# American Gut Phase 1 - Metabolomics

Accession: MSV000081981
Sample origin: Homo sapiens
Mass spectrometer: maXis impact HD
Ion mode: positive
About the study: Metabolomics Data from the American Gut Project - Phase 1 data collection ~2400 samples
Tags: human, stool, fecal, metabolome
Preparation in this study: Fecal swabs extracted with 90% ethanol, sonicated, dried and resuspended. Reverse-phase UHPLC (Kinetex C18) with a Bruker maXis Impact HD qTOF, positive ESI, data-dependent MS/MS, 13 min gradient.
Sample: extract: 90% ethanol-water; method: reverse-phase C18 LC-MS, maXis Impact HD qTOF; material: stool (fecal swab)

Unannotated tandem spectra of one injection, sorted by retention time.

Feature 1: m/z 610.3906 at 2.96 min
87.043 = 4 / 89.059 = 32 / 133.085 = 33 / 134.089 = 2 / 177.111 = 11 / 221.138 = 3 / 265.164 = 2 / 591.358 = 42 / 592.362 = 12 / 593.364 = 3 / 608.385 = 100 / 610.390 = 6

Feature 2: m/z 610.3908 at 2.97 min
87.044 = 3 / 89.059 = 28 / 133.085 = 34 / 134.088 = 2 / 175.096 = 2 / 177.112 = 11 / 221.138 = 4 / 265.167 = 2 / 591.359 = 46 / 592.362 = 12 / 593.368 = 3 / 608.385 = 100 / 610.392 = 7

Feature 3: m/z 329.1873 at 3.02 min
89.059 = 100 / 103.037 = 3 / 107.070 = 4 / 131.068 = 5 / 133.085 = 76 / 134.090 = 9 / 135.087 = 3 / 144.077 = 49 / 155.098 = 3 / 166.091 = 61 / 177.113 = 20 / 178.112 = 4 / 188.104 = 39 / 193.146 = 3 / 200.127 = 4 / 210.116 = 12 / 219.079 = 4 / 221.138 = 17 / 222.158 = 3 / 232.129 = 7 / 234.118 = 3 / 243.114 = 3 / 283.174 = 6 / 291.097 = 2 / 318.674 = 3 / 318.701 = 4 / 329.185 = 13

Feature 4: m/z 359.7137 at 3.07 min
89.059 = 100 / 90.062 = 7 / 133.085 = 54 / 134.086 = 5 / 144.077 = 36 / 161.066 = 6 / 166.089 = 59 / 177.112 = 29 / 183.076 = 5 / 188.104 = 54 / 196.074 = 4 / 199.124 = 7 / 207.052 = 12 / 208.052 = 5 / 210.117 = 18 / 218.100 = 8 / 221.141 = 5 / 232.129 = 19 / 233.067 = 8 / 240.111 = 4 / 251.081 = 16 / 254.142 = 11 / 276.150 = 6 / 277.092 = 4 / 283.171 = 8 / 307.179 = 6 / 321.121 = 10 / 329.186 = 8 / 331.179 = 4 / 337.170 = 15 / 337.676 = 10 / 340.709 = 4 / 347.170 = 4 / 351.198 = 29 / 351.701 = 5 / 352.198 = 5

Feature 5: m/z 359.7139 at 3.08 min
87.042 = 5 / 89.059 = 100 / 90.062 = 8 / 107.070 = 4 / 122.061 = 5 / 133.086 = 70 / 134.092 = 8 / 144.077 = 62 / 166.090 = 55 / 174.073 = 6 / 177.110 = 27 / 183.087 = 4 / 188.102 = 39 / 189.043 = 14 / 189.115 = 4 / 196.083 = 7 / 207.052 = 13 / 210.116 = 25 / 221.139 = 6 / 232.130 = 16 / 233.067 = 9 / 251.079 = 8 / 254.141 = 14 / 277.094 = 9 / 307.176 = 5 / 315.157 = 8 / 337.168 = 8 / 337.677 = 7 / 340.210 = 7 / 349.187 = 4 / 351.201 = 36 / 351.701 = 14

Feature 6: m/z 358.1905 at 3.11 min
80.054 = 15 / 89.059 = 100 / 103.037 = 12 / 123.068 = 9 / 133.085 = 60 / 144.077 = 23 / 151.072 = 8 / 157.859 = 12 / 161.067 = 8 / 166.090 = 59 / 177.111 = 39 / 188.078 = 9 / 188.104 = 63 / 191.090 = 12 / 195.094 = 9 / 199.181 = 8 / 210.115 = 22 / 213.972 = 9 / 217.110 = 9 / 221.135 = 10 / 232.127 = 17 / 233.082 = 9 / 243.149 = 13 / 244.157 = 8 / 261.143 = 8 / 277.102 = 32 / 283.146 = 11 / 318.838 = 7 / 340.209 = 14 / 342.213 = 8 / 348.714 = 10 / 351.205 = 41

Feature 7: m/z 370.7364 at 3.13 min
80.054 = 8 / 87.043 = 7 / 89.059 = 100 / 90.061 = 5 / 102.067 = 6 / 115.075 = 4 / 124.082 = 11 / 131.068 = 3 / 133.085 = 81 / 134.090 = 6 / 144.077 = 13 / 146.092 = 6 / 155.098 = 21 / 166.089 = 16 / 175.096 = 3 / 177.111 = 39 / 178.115 = 4 / 188.102 = 5 / 199.125 = 20 / 210.116 = 3 / 221.138 = 26 / 239.147 = 4 / 243.154 = 3 / 254.145 = 3 / 265.171 = 3 / 340.210 = 2 / 362.223 = 12 / 362.723 = 3 / 369.180 = 11

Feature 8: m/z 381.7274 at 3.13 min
80.055 = 5 / 89.059 = 100 / 90.063 = 9 / 107.071 = 3 / 120.076 = 3 / 133.085 = 64 / 144.078 = 36 / 166.090 = 39 / 177.112 = 31 / 188.103 = 40 / 189.101 = 3 / 195.128 = 4 / 199.090 = 4 / 199.125 = 8 / 207.053 = 8 / 210.114 = 32 / 221.136 = 12 / 232.129 = 22 / 251.083 = 6 / 254.144 = 12 / 276.155 = 6 / 277.087 = 4 / 283.177 = 4 / 287.143 = 3 / 298.166 = 4 / 359.182 = 7 / 362.725 = 8 / 373.211 = 41 / 373.717 = 14

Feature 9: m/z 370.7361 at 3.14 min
80.054 = 10 / 87.045 = 8 / 89.059 = 100 / 90.062 = 2 / 102.067 = 12 / 111.073 = 3 / 124.080 = 7 / 131.068 = 5 / 133.085 = 86 / 144.076 = 12 / 146.095 = 4 / 155.099 = 17 / 164.106 = 3 / 166.088 = 13 / 168.105 = 2 / 175.097 = 2 / 177.112 = 57 / 178.115 = 4 / 188.106 = 5 / 190.122 = 2 / 195.123 = 2 / 199.124 = 11 / 210.117 = 2 / 221.139 = 16 / 243.150 = 4 / 265.160 = 7 / 283.176 = 3 / 309.190 = 3 / 327.205 = 4 / 340.209 = 6 / 362.225 = 9 / 362.728 = 5 / 369.179 = 6

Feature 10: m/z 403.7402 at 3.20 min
89.059 = 100 / 90.063 = 12 / 102.069 = 5 / 124.080 = 6 / 133.085 = 73 / 134.089 = 5 / 144.077 = 17 / 163.026 = 5 / 166.090 = 38 / 175.097 = 4 / 177.111 = 41 / 188.103 = 35 / 199.124 = 5 / 207.056 = 5 / 210.115 = 28 / 217.106 = 9 / 218.099 = 7 / 221.141 = 8 / 232.127 = 24 / 251.079 = 6 / 254.144 = 9 / 276.154 = 9 / 373.209 = 7 / 375.194 = 5 / 384.234 = 8 / 384.737 = 14 / 395.228 = 52 / 395.730 = 12 / 396.236 = 7

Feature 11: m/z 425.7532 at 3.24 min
89.059 = 100 / 90.062 = 6 / 131.070 = 9 / 133.085 = 80 / 144.076 = 19 / 166.089 = 57 / 177.111 = 45 / 188.104 = 54 / 189.046 = 6 / 199.126 = 8 / 210.114 = 25 / 221.137 = 20 / 232.131 = 30 / 233.070 = 8 / 251.076 = 7 / 254.144 = 19 / 265.163 = 11 / 276.157 = 8 / 277.099 = 5 / 298.171 = 5 / 331.178 = 6 / 395.231 = 7 / 403.216 = 5 / 406.255 = 17 / 406.753 = 12 / 407.255 = 6 / 414.761 = 9 / 415.763 = 6 / 417.240 = 66 / 417.740 = 21 / 418.748 = 5 / 424.068 = 5

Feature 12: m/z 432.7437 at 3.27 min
87.045 = 16 / 89.059 = 73 / 90.064 = 15 / 103.041 = 28 / 115.073 = 12 / 133.084 = 100 / 134.089 = 10 / 147.036 = 13 / 151.071 = 10 / 163.065 = 11 / 166.088 = 28 / 173.078 = 25 / 177.112 = 16 / 188.105 = 41 / 195.094 = 19 / 210.113 = 43 / 217.104 = 47 / 226.080 = 11 / 232.125 = 25 / 254.140 = 45 / 263.149 = 17 / 275.111 = 11 / 277.092 = 17 / 279.143 = 11 / 336.231 = 11 / 349.194 = 11 / 369.224 = 14 / 413.245 = 24 / 413.733 = 12 / 421.748 = 27 / 424.229 = 33 / 424.740 = 22 / 425.240 = 11

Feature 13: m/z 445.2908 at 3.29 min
87.042 = 8 / 89.058 = 79 / 133.085 = 96 / 144.079 = 18 / 155.096 = 6 / 166.090 = 24 / 177.114 = 45 / 188.107 = 16 / 189.044 = 11 / 199.128 = 6 / 210.117 = 21 / 232.131 = 19 / 233.068 = 5 / 243.154 = 9 / 251.077 = 5 / 254.141 = 8 / 263.154 = 5 / 265.170 = 11 / 277.098 = 5 / 283.089 = 6 / 283.170 = 7 / 395.231 = 8 / 428.263 = 30 / 428.768 = 9 / 429.263 = 6 / 436.777 = 11 / 437.255 = 12 / 439.247 = 34 / 439.759 = 12 / 443.236 = 100 / 443.731 = 18

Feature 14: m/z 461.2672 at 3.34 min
80.054 = 7 / 87.042 = 14 / 89.059 = 100 / 90.063 = 3 / 102.068 = 5 / 124.077 = 5 / 131.068 = 6 / 133.085 = 55 / 134.087 = 5 / 144.077 = 20 / 155.098 = 7 / 166.089 = 23 / 175.094 = 9 / 177.112 = 40 / 188.103 = 15 / 199.127 = 11 / 210.117 = 18 / 219.124 = 3 / 221.140 = 12 / 232.130 = 8 / 243.149 = 4 / 254.144 = 7 / 265.164 = 10 / 371.229 = 3 / 397.236 = 3 / 437.231 = 3 / 450.276 = 7 / 450.783 = 4 / 451.282 = 3 / 458.793 = 3 / 459.288 = 3

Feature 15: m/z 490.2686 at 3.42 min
80.051 = 11 / 89.059 = 98 / 102.068 = 15 / 103.037 = 12 / 124.081 = 21 / 131.068 = 18 / 133.085 = 79 / 134.093 = 21 / 147.066 = 12 / 151.064 = 20 / 166.088 = 14 / 173.078 = 13 / 175.039 = 11 / 177.110 = 41 / 188.100 = 14 / 199.123 = 22 / 207.063 = 18 / 210.114 = 12 / 217.102 = 15 / 221.139 = 26 / 226.106 = 9 / 235.119 = 11 / 251.092 = 100 / 252.093 = 9 / 254.139 = 8 / 261.136 = 18 / 283.150 = 12 / 283.173 = 9 / 309.187 = 10 / 346.139 = 8 / 371.219 = 11 / 431.166 = 9 / 483.285 = 12 / 486.158 = 9 / 487.748 = 15 / 488.309 = 9

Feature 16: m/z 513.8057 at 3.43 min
87.043 = 12 / 89.059 = 77 / 133.085 = 56 / 134.086 = 10 / 144.078 = 18 / 166.091 = 36 / 177.111 = 46 / 178.112 = 8 / 188.103 = 20 / 189.041 = 7 / 199.132 = 10 / 210.113 = 26 / 221.142 = 21 / 222.145 = 10 / 232.132 = 31 / 243.149 = 17 / 254.143 = 26 / 276.154 = 9 / 298.170 = 13 / 320.178 = 13 / 353.211 = 7 / 483.286 = 7 / 494.296 = 15 / 502.813 = 25 / 503.321 = 17 / 503.818 = 7 / 505.296 = 100 / 505.797 = 45 / 506.296 = 13 / 506.792 = 8 / 510.777 = 6 / 513.801 = 67

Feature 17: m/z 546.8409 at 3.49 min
87.046 = 5 / 89.059 = 76 / 102.068 = 9 / 131.072 = 10 / 133.085 = 97 / 134.088 = 6 / 144.076 = 25 / 146.092 = 5 / 155.100 = 13 / 159.048 = 5 / 166.090 = 21 / 175.095 = 9 / 177.113 = 62 / 188.105 = 26 / 190.118 = 5 / 199.122 = 6 / 210.115 = 25 / 221.139 = 23 / 232.132 = 17 / 243.150 = 6 / 265.165 = 10 / 267.149 = 5 / 287.170 = 5 / 293.062 = 6 / 309.187 = 7 / 317.707 = 9 / 327.192 = 5 / 354.216 = 6 / 424.070 = 5 / 437.237 = 5 / 516.289 = 7 / 535.305 = 6 / 537.835 = 5 / 543.837 = 9 / 544.784 = 5 / 545.285 = 100

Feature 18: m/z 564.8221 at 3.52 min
89.059 = 100 / 90.066 = 19 / 103.036 = 17 / 124.081 = 40 / 133.084 = 66 / 134.089 = 14 / 161.124 = 16 / 163.092 = 31 / 172.117 = 14 / 177.111 = 54 / 193.050 = 39 / 194.051 = 18 / 215.137 = 14 / 217.106 = 17 / 221.140 = 19 / 237.070 = 20 / 239.116 = 14 / 305.159 = 14 / 329.202 = 19 / 363.000 = 16 / 393.716 = 15 / 403.997 = 15 / 435.239 = 14 / 507.278 = 15 / 525.289 = 19 / 538.295 = 17 / 545.321 = 14 / 554.330 = 17 / 556.317 = 39 / 557.211 = 14 / 562.348 = 20 / 563.302 = 20 / 564.816 = 52

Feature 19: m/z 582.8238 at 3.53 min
89.059 = 31 / 90.060 = 7 / 133.084 = 29 / 143.874 = 4 / 144.074 = 10 / 166.087 = 11 / 177.113 = 15 / 188.104 = 12 / 193.050 = 13 / 210.115 = 11 / 221.136 = 10 / 232.126 = 12 / 237.076 = 6 / 254.147 = 6 / 265.162 = 5 / 276.156 = 9 / 285.158 = 6 / 298.168 = 5 / 331.179 = 7 / 544.832 = 4 / 557.580 = 4 / 563.281 = 9 / 571.343 = 18 / 571.841 = 25 / 572.351 = 7 / 579.328 = 4 / 579.852 = 34 / 580.346 = 21 / 580.845 = 13 / 581.286 = 6 / 582.822 = 100

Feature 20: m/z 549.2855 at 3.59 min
89.056 = 7 / 121.104 = 4 / 133.036 = 4 / 133.088 = 10 / 149.095 = 3 / 154.043 = 3 / 161.129 = 3 / 163.115 = 7 / 177.111 = 6 / 192.013 = 3 / 205.026 = 4 / 233.088 = 4 / 243.085 = 4 / 248.268 = 4 / 270.837 = 4 / 270.908 = 4 / 297.155 = 5 / 298.165 = 6 / 314.988 = 4 / 329.961 = 5 / 341.145 = 4 / 362.086 = 3 / 371.156 = 4 / 387.084 = 3 / 418.869 = 4 / 427.221 = 3 / 443.141 = 3 / 450.410 = 3 / 467.225 = 3 / 495.162 = 3 / 497.140 = 3 / 505.948 = 4 / 508.037 = 6 / 532.323 = 4 / 547.274 = 6 / 549.289 = 100

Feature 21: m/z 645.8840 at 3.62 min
80.053 = 12 / 89.060 = 22 / 124.082 = 18 / 133.085 = 59 / 144.075 = 19 / 166.094 = 34 / 177.114 = 62 / 210.119 = 24 / 221.139 = 22 / 243.155 = 11 / 252.165 = 15 / 254.138 = 10 / 276.161 = 34 / 281.804 = 10 / 299.173 = 10 / 302.131 = 11 / 320.181 = 13 / 349.182 = 14 / 397.240 = 10 / 423.190 = 11 / 430.747 = 10 / 441.276 = 15 / 488.295 = 10 / 626.875 = 10 / 634.892 = 36 / 635.409 = 22 / 637.378 = 56 / 637.882 = 17 / 638.376 = 21 / 642.326 = 15 / 643.256 = 34 / 643.411 = 45 / 643.909 = 50 / 644.014 = 46 / 645.885 = 100

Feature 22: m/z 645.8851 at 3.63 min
89.059 = 57 / 90.064 = 11 / 133.087 = 46 / 144.076 = 12 / 154.029 = 9 / 155.095 = 9 / 177.112 = 52 / 188.104 = 10 / 196.069 = 8 / 213.119 = 11 / 214.112 = 14 / 221.137 = 13 / 224.197 = 8 / 243.153 = 12 / 263.149 = 9 / 288.168 = 8 / 304.158 = 10 / 309.192 = 8 / 317.696 = 8 / 435.913 = 9 / 451.257 = 9 / 505.143 = 8 / 536.304 = 8 / 634.898 = 35 / 635.396 = 29 / 635.916 = 14 / 637.367 = 25 / 637.875 = 31 / 638.373 = 16 / 642.355 = 8 / 643.407 = 45 / 643.906 = 24 / 644.015 = 31 / 644.372 = 12 / 645.891 = 100

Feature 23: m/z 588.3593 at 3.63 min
89.059 = 12 / 113.061 = 7 / 118.087 = 6 / 133.085 = 18 / 137.102 = 7 / 157.087 = 6 / 170.966 = 7 / 197.071 = 5 / 197.107 = 5 / 201.112 = 100 / 202.115 = 25 / 203.125 = 6 / 234.154 = 5 / 245.140 = 26 / 246.138 = 6 / 264.166 = 5 / 282.070 = 5 / 284.994 = 6 / 289.161 = 14 / 315.166 = 6 / 323.142 = 5 / 333.188 = 10 / 334.204 = 5 / 406.219 = 5 / 422.116 = 8 / 473.672 = 6 / 494.788 = 5 / 531.636 = 5 / 553.327 = 10 / 556.340 = 7 / 571.326 = 12 / 571.382 = 5 / 572.321 = 6 / 572.371 = 6 / 577.792 = 6 / 588.364 = 67

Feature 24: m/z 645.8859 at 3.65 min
87.047 = 10 / 89.061 = 90 / 90.061 = 9 / 111.073 = 10 / 121.949 = 9 / 131.069 = 15 / 133.085 = 100 / 134.086 = 17 / 146.099 = 9 / 155.099 = 9 / 166.091 = 9 / 175.096 = 13 / 177.112 = 81 / 178.114 = 12 / 199.122 = 23 / 221.139 = 35 / 234.024 = 8 / 243.155 = 23 / 254.137 = 31 / 265.151 = 13 / 283.142 = 9 / 302.692 = 11 / 305.156 = 9 / 466.225 = 10 / 569.316 = 9 / 634.896 = 12 / 635.195 = 10 / 635.883 = 11 / 636.367 = 12 / 637.373 = 17 / 637.882 = 14 / 643.403 = 12 / 643.966 = 13 / 644.012 = 29 / 644.336 = 10 / 645.890 = 74

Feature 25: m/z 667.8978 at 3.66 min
89.059 = 67 / 133.087 = 100 / 134.091 = 18 / 146.094 = 21 / 151.071 = 12 / 166.088 = 11 / 177.115 = 45 / 199.129 = 12 / 204.008 = 10 / 219.125 = 12 / 254.147 = 11 / 265.165 = 14 / 283.177 = 10 / 287.765 = 10 / 292.105 = 16 / 345.218 = 10 / 349.179 = 11 / 353.220 = 12 / 381.195 = 10 / 441.290 = 18 / 448.202 = 11 / 453.779 = 12 / 491.827 = 14 / 527.044 = 11 / 532.946 = 10 / 635.393 = 11 / 651.305 = 11 / 656.907 = 19 / 657.394 = 25 / 659.388 = 38 / 659.872 = 21 / 665.428 = 62 / 666.376 = 15 / 667.906 = 82

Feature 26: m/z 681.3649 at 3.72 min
87.042 = 6 / 89.061 = 4 / 101.061 = 2 / 102.068 = 2 / 133.087 = 5 / 159.118 = 3 / 175.092 = 2 / 186.085 = 2 / 201.112 = 3 / 202.114 = 7 / 215.134 = 3 / 221.117 = 2 / 221.152 = 3 / 227.125 = 2 / 261.145 = 2 / 289.170 = 2 / 353.683 = 2 / 368.062 = 2 / 396.209 = 2 / 445.901 = 2 / 474.771 = 2 / 486.804 = 2 / 508.935 = 2 / 511.267 = 2 / 523.133 = 2 / 527.660 = 2 / 531.823 = 2 / 556.437 = 2 / 586.929 = 2 / 597.681 = 2 / 677.446 = 2 / 678.423 = 4 / 678.579 = 2 / 679.351 = 3 / 679.432 = 3 / 681.364 = 100

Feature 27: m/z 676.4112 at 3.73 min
90.062 = 14 / 133.087 = 29 / 137.055 = 10 / 145.084 = 9 / 149.060 = 9 / 155.104 = 10 / 189.999 = 9 / 201.109 = 100 / 202.115 = 26 / 245.129 = 8 / 246.141 = 7 / 247.106 = 11 / 265.171 = 10 / 289.159 = 17 / 290.174 = 12 / 337.101 = 7 / 341.205 = 8 / 379.126 = 8 / 416.980 = 7 / 434.172 = 7 / 465.266 = 8 / 483.579 = 13 / 538.114 = 8 / 538.622 = 9 / 556.917 = 9 / 558.116 = 8 / 581.626 = 8 / 591.216 = 9 / 602.039 = 7 / 607.979 = 9 / 612.192 = 11 / 625.119 = 7 / 641.370 = 20 / 655.370 = 10 / 659.378 = 18 / 660.379 = 10

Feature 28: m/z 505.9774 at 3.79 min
87.040 = 17 / 89.058 = 24 / 99.985 = 20 / 111.074 = 18 / 115.073 = 9 / 120.083 = 8 / 124.079 = 18 / 133.085 = 100 / 138.035 = 8 / 144.075 = 15 / 146.093 = 36 / 151.067 = 8 / 152.065 = 11 / 155.099 = 38 / 161.111 = 8 / 168.106 = 24 / 175.096 = 12 / 176.003 = 9 / 177.114 = 53 / 179.124 = 8 / 185.095 = 8 / 199.122 = 41 / 203.129 = 9 / 223.111 = 9 / 231.102 = 8 / 237.143 = 8 / 265.171 = 9 / 320.182 = 8 / 353.220 = 14 / 364.213 = 7 / 372.255 = 11 / 470.762 = 11 / 501.933 = 10 / 503.212 = 9 / 503.246 = 12 / 503.770 = 9

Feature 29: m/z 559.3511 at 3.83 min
89.058 = 4 / 125.096 = 2 / 133.085 = 13 / 171.100 = 3 / 177.111 = 5 / 189.112 = 4 / 197.115 = 4 / 210.112 = 2 / 215.127 = 100 / 216.130 = 15 / 241.145 = 3 / 259.156 = 10 / 303.179 = 9 / 347.209 = 4 / 391.235 = 3 / 523.308 = 17 / 524.319 = 4 / 541.319 = 19 / 542.322 = 5 / 557.300 = 3 / 559.352 = 11

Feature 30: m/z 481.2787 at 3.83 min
97.064 = 16 / 131.083 = 12 / 133.091 = 11 / 140.955 = 9 / 143.087 = 15 / 163.110 = 10 / 167.106 = 10 / 179.105 = 14 / 183.121 = 10 / 187.115 = 11 / 187.151 = 10 / 189.042 = 12 / 193.102 = 11 / 201.146 = 16 / 201.165 = 11 / 213.121 = 12 / 217.105 = 9 / 219.100 = 9 / 239.141 = 18 / 241.162 = 14 / 266.210 = 11 / 295.171 = 10 / 307.206 = 10 / 340.147 = 12 / 367.169 = 9 / 367.221 = 9 / 384.232 = 19 / 399.244 = 13 / 409.229 = 34 / 421.265 = 11 / 427.243 = 9 / 435.285 = 11 / 445.266 = 15 / 463.270 = 56 / 464.277 = 19 / 481.278 = 100

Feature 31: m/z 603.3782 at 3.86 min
89.059 = 6 / 133.085 = 9 / 177.110 = 3 / 197.119 = 7 / 215.127 = 100 / 216.130 = 8 / 241.142 = 2 / 259.155 = 16 / 303.180 = 11 / 347.207 = 3 / 391.234 = 3 / 567.337 = 13 / 568.347 = 4 / 585.351 = 17 / 586.353 = 6 / 603.378 = 17

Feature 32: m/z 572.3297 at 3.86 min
89.060 = 93 / 102.069 = 24 / 103.070 = 12 / 124.080 = 17 / 126.938 = 17 / 133.083 = 80 / 134.090 = 14 / 144.075 = 22 / 155.097 = 12 / 166.089 = 12 / 177.111 = 41 / 185.115 = 15 / 188.101 = 41 / 199.127 = 21 / 215.128 = 79 / 216.131 = 26 / 221.132 = 25 / 256.174 = 16 / 259.152 = 25 / 265.166 = 23 / 273.134 = 13 / 303.176 = 14 / 333.182 = 12 / 345.057 = 13 / 375.199 = 20 / 391.237 = 16 / 397.241 = 17 / 421.121 = 13 / 503.308 = 14 / 509.295 = 23 / 537.272 = 21 / 556.298 = 15 / 564.357 = 14 / 567.463 = 12 / 570.300 = 18 / 572.332 = 100

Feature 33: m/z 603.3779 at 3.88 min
89.059 = 8 / 125.097 = 3 / 133.085 = 5 / 177.110 = 3 / 197.116 = 3 / 215.128 = 100 / 216.131 = 7 / 217.132 = 2 / 241.145 = 2 / 259.151 = 12 / 303.180 = 14 / 304.191 = 3 / 347.208 = 5 / 419.221 = 4 / 567.337 = 13 / 568.345 = 4 / 585.347 = 13 / 586.355 = 4 / 603.378 = 20

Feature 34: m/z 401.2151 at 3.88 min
114.032 = 7 / 115.961 = 19 / 121.067 = 9 / 130.063 = 4 / 133.084 = 6 / 133.968 = 8 / 142.948 = 6 / 157.036 = 5 / 175.009 = 4 / 185.951 = 5 / 206.984 = 5 / 228.974 = 6 / 235.147 = 4 / 244.856 = 4 / 247.934 = 4 / 252.926 = 4 / 265.945 = 6 / 267.111 = 6 / 268.079 = 7 / 276.096 = 5 / 285.038 = 4 / 289.037 = 4 / 316.987 = 8 / 318.851 = 4 / 345.116 = 8 / 357.002 = 4 / 362.685 = 5 / 366.991 = 4 / 367.977 = 6 / 376.988 = 10 / 385.156 = 4 / 387.237 = 5 / 388.004 = 4 / 399.133 = 6 / 399.270 = 5 / 401.215 = 100

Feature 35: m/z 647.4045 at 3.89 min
89.059 = 7 / 125.096 = 5 / 133.085 = 5 / 177.111 = 4 / 197.116 = 8 / 215.127 = 100 / 216.132 = 16 / 241.143 = 8 / 259.153 = 13 / 303.180 = 14 / 304.184 = 3 / 329.195 = 2 / 347.205 = 5 / 391.228 = 2 / 435.262 = 3 / 611.362 = 7 / 612.365 = 3 / 629.373 = 11 / 630.378 = 4 / 647.405 = 24

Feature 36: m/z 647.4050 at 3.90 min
89.059 = 6 / 125.096 = 3 / 133.085 = 13 / 177.113 = 2 / 197.118 = 5 / 215.128 = 100 / 216.130 = 13 / 241.144 = 6 / 259.154 = 13 / 260.159 = 3 / 303.179 = 10 / 304.186 = 4 / 347.206 = 6 / 348.209 = 3 / 391.234 = 3 / 463.253 = 5 / 611.362 = 11 / 612.363 = 4 / 629.372 = 12 / 630.376 = 4 / 647.403 = 23

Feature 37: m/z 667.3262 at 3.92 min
100.083 = 2 / 125.058 = 3 / 133.086 = 7 / 185.118 = 2 / 208.098 = 3 / 210.132 = 4 / 223.108 = 4 / 305.206 = 4 / 316.162 = 3 / 343.077 = 2 / 345.248 = 3 / 350.129 = 5 / 352.213 = 3 / 376.223 = 4 / 394.419 = 3 / 400.129 = 3 / 415.218 = 3 / 427.189 = 3 / 465.210 = 4 / 468.775 = 4 / 470.256 = 3 / 485.054 = 3 / 489.244 = 3 / 495.262 = 3 / 512.571 = 3 / 535.239 = 3 / 558.022 = 3 / 561.181 = 4 / 607.330 = 4 / 622.024 = 7 / 626.229 = 3 / 646.989 = 3 / 650.396 = 4 / 665.250 = 8 / 665.336 = 100 / 665.435 = 4

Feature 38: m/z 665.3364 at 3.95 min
152.053 = 3 / 171.067 = 3 / 177.115 = 5 / 180.096 = 3 / 205.093 = 4 / 208.014 = 3 / 214.953 = 3 / 215.128 = 6 / 229.040 = 3 / 231.083 = 3 / 249.128 = 5 / 260.006 = 3 / 262.128 = 3 / 295.116 = 3 / 303.174 = 3 / 341.151 = 3 / 356.905 = 4 / 424.231 = 3 / 446.215 = 3 / 451.168 = 3 / 472.130 = 3 / 477.234 = 4 / 508.815 = 4 / 593.342 = 3 / 607.324 = 11 / 621.842 = 5 / 621.998 = 3 / 622.319 = 4 / 622.964 = 3 / 645.323 = 3 / 649.360 = 4 / 662.382 = 3 / 663.274 = 4 / 663.360 = 5 / 663.494 = 5 / 665.336 = 100

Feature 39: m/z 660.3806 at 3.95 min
89.058 = 23 / 103.036 = 14 / 131.064 = 8 / 133.087 = 43 / 166.884 = 8 / 174.095 = 8 / 177.112 = 8 / 215.128 = 42 / 216.134 = 20 / 235.117 = 8 / 241.105 = 10 / 241.148 = 8 / 243.159 = 9 / 253.139 = 10 / 254.143 = 8 / 283.173 = 8 / 286.172 = 9 / 298.161 = 8 / 303.180 = 21 / 339.087 = 11 / 403.233 = 9 / 405.712 = 8 / 430.975 = 10 / 471.079 = 8 / 493.223 = 9 / 533.147 = 9 / 535.634 = 9 / 551.320 = 8 / 607.340 = 10 / 616.091 = 8 / 621.789 = 9 / 647.330 = 9 / 657.384 = 9 / 657.856 = 8 / 658.342 = 14 / 660.387 = 100

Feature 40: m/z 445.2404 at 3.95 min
114.090 = 8 / 128.071 = 9 / 135.004 = 7 / 144.071 = 7 / 225.019 = 8 / 232.135 = 8 / 245.156 = 7 / 253.198 = 6 / 271.206 = 27 / 272.137 = 9 / 272.225 = 9 / 272.926 = 8 / 273.225 = 11 / 275.132 = 7 / 283.136 = 10 / 287.176 = 8 / 326.761 = 9 / 327.093 = 6 / 341.207 = 7 / 342.043 = 8 / 347.212 = 8 / 349.866 = 8 / 355.698 = 8 / 372.989 = 6 / 395.296 = 7 / 413.310 = 11 / 426.173 = 7 / 428.314 = 65 / 429.322 = 18 / 430.332 = 50 / 431.339 = 13 / 434.760 = 9 / 438.113 = 8 / 443.226 = 9 / 443.263 = 9 / 445.240 = 100
